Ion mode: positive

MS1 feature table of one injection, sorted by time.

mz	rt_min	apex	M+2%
1043.413	10.35	5.1e0	-
368.126	10.36	3.2e1	-
677.321	10.36	3.1e1	-
733.228	10.36	1.6e1	-
101.079	10.36	8.1e0	-
633.243	10.36	6.3e0	-
705.272	10.37	2.6e1	-
615.241	10.37	1.4e1	-
779.211	10.37	1.0e1	-
515.286	10.38	2.6e1	-
115.967	10.38	2.1e1	-
153.984	10.38	8.1e0	-
102.013	10.38	6.1e0	-
143.961	10.41	1.8e1	-
165.983	10.42	1.0e1	-
117.968	10.43	9.1e0	-
1032.426	10.43	8.1e0	-
141.959	10.43	4.1e1	-
130.013	10.43	9.1e0	-
184.987	10.44	1.9e1	-
111.984	10.44	1.7e1	-
520.235	10.45	4.3e1	-
154.994	10.45	1.3e1	-
169.970	10.45	1.3e1	-
186.953	10.47	3.0e1	-
111.524	10.47	2.0e1	-
114.975	10.47	9.1e0	-
145.927	10.47	8.1e0	-
153.979	10.48	8.1e0	-
140.997	10.49	1.1e1	-
102.026	10.49	5.1e0	-
101.075	10.49	5.1e0	-
139.991	10.49	2.3e1	-
171.987	10.49	8.1e0	-
112.968	10.51	8.9e0	-
460.231	10.51	8.1e0	-
521.221	10.52	2.2e1	-
130.017	10.52	9.5e0	-
116.972	10.52	5.1e0	-
540.255	10.53	2.7e1	-
492.234	10.53	2.6e1	-
412.184	10.53	1.3e1	-
367.122	10.55	1.6e1	-
130.009	10.55	6.1e0	-
141.957	10.56	3.9e1	-
335.240	10.56	3.0e1	-
732.241	10.56	1.2e1	-
701.281	10.58	1.0e1	-
1209.800	10.58	5.1e0	-
112.522	10.59	1.5e1	-
139.028	10.59	6.1e0	-
141.961	10.60	4.6e1	-
153.994	10.60	7.1e0	-
731.225	10.60	2.7e1	-
117.964	10.60	8.1e0	-
595.252	10.61	1.5e1	-
335.246	10.62	4.2e1	-
497.265	10.62	1.5e1	-
261.213	10.63	4.3e1	-
354.248	10.64	5.6e1	-
368.132	10.64	1.8e1	-
186.958	10.65	4.1e1	-
184.975	10.65	2.0e1	-
130.967	10.65	2.9e1	-
182.980	10.65	1.2e1	-
617.226	10.67	2.1e1	-
111.985	10.67	1.7e1	-
335.244	10.68	5.2e1	-
595.242	10.68	2.1e1	-
112.958	10.68	1.1e1	-
144.979	10.68	6.1e0	-
114.972	10.70	1.0e1	-
157.999	10.71	1.1e1	-
243.875	10.71	8.1e0	-
102.035	10.72	5.1e0	-
143.964	10.73	1.9e1	-
100.014	10.73	8.1e0	-
110.527	10.73	5.1e0	-
163.990	10.73	4.1e0	-
153.986	10.75	5.1e0	-
142.989	10.76	6.8e0	-
101.505	10.80	6.1e0	-
102.100	10.80	5.1e0	-
128.958	10.81	3.1e1	-
182.979	10.81	1.6e1	-
259.883	10.81	5.1e0	-
113.018	10.83	1.4e1	-
110.517	10.83	5.1e0	-
158.009	10.85	7.1e0	-
154.995	10.86	1.1e1	-
141.958	10.87	4.7e1	-
184.984	10.87	2.1e1	-
112.518	10.87	1.7e1	-
145.935	10.87	1.1e1	-
112.522	10.87	1.3e1	-
163.993	10.88	5.1e0	-
142.962	10.89	8.1e0	-
130.007	10.89	6.1e0	-
142.994	10.90	1.1e1	-
111.525	10.91	2.1e1	-
100.015	10.91	6.7e0	-
101.510	10.91	5.2e0	-
111.985	10.93	1.2e1	-
117.970	10.93	9.0e0	-
130.968	10.93	3.6e1	-
115.968	10.93	2.9e1	-
138.975	10.93	6.1e0	-
128.950	10.97	2.5e1	-
243.871	10.98	7.1e0	-
143.957	10.98	2.2e1	-
258.878	10.98	1.3e1	-
101.076	10.98	8.6e0	-
110.524	10.98	6.1e0	-
351.117	11.02	1.0e1	-
111.986	11.03	1.1e1	-
159.968	11.03	7.1e0	-
126.969	11.03	5.1e0	-
102.096	11.04	6.1e0	-
577.233	11.04	2.0e1	-
158.003	11.04	9.1e0	-
102.034	11.04	9.1e0	-
101.510	11.04	7.1e0	-
229.133	11.05	5.1e0	-
186.957	11.07	3.5e1	-
241.876	11.07	1.8e1	-
171.993	11.08	6.1e0	-
101.073	11.09	1.0e1	-
236.935	11.09	7.7e0	-
184.979	11.09	1.9e1	-
112.523	11.09	1.5e1	-
558.102	11.09	7.1e0	-
223.975	11.09	5.1e0	-
139.989	11.11	3.5e1	-
115.969	11.11	2.7e1	-
141.960	11.12	4.3e1	-
124.956	11.12	4.1e0	-
308.866	11.13	4.1e0	-
256.895	11.14	7.1e0	-
139.023	11.15	9.1e0	-
184.984	11.15	2.5e1	-
100.017	11.15	8.1e0	-
100.512	11.18	3.1e1	-
158.001	11.18	1.2e1	-
143.961	11.19	2.1e1	-
558.125	11.19	1.3e1	-
527.202	11.20	4.7e1	-
487.210	11.20	3.9e1	-
469.097	11.20	1.1e1	-
334.223	11.21	4.5e1	-
182.969	11.21	1.4e1	-
1357.585	11.21	5.1e0	-
110.524	11.21	5.1e0	-
523.310	11.22	2.0e1	-
111.984	11.22	1.6e1	-
101.514	11.22	5.1e0	-
130.968	11.23	2.8e1	-
1014.455	11.24	1.4e1	-
171.987	11.24	9.1e0	-
153.982	11.24	8.4e0	-
130.007	11.24	4.3e0	-
500.238	11.25	2.7e1	-
634.157	11.25	1.5e1	-
241.882	11.25	1.3e1	-
101.072	11.25	1.2e1	-
102.037	11.25	6.1e0	-
142.993	11.25	6.1e0	-
110.021	11.26	3.2e1	-
154.990	11.26	1.7e1	-
144.986	11.26	8.1e0	-
580.239	11.26	3.2e1	-
142.986	11.26	7.0e0	-
635.143	11.27	2.8e1	-
1352.642	11.27	1.3e1	-
111.975	11.27	9.9e0	-
112.520	11.28	1.5e1	-
140.995	11.28	1.4e1	-
1014.678	11.28	1.3e1	-
101.018	11.28	6.1e0	-
102.034	11.28	6.1e0	-
128.952	11.29	2.5e1	-
117.956	11.29	7.1e0	-
1028.672	11.29	7.1e0	-
1028.938	11.29	6.1e0	-
619.213	11.30	3.0e1	-
278.608	11.31	1.6e1	-
112.961	11.31	7.5e0	-
186.964	11.32	3.5e1	-
632.148	11.33	3.2e1	-
149.020	11.33	7.1e0	-
569.210	11.35	1.4e1	-
596.262	11.36	2.4e1	-
100.014	11.36	9.1e0	-
544.203	11.36	5.1e0	-
261.209	11.37	3.8e1	-
128.955	11.37	2.5e1	-
634.161	11.37	1.5e1	-
499.278	11.37	6.1e0	-
561.221	11.37	4.3e1	-
406.158	11.37	8.1e0	-
633.149	11.38	4.9e1	-
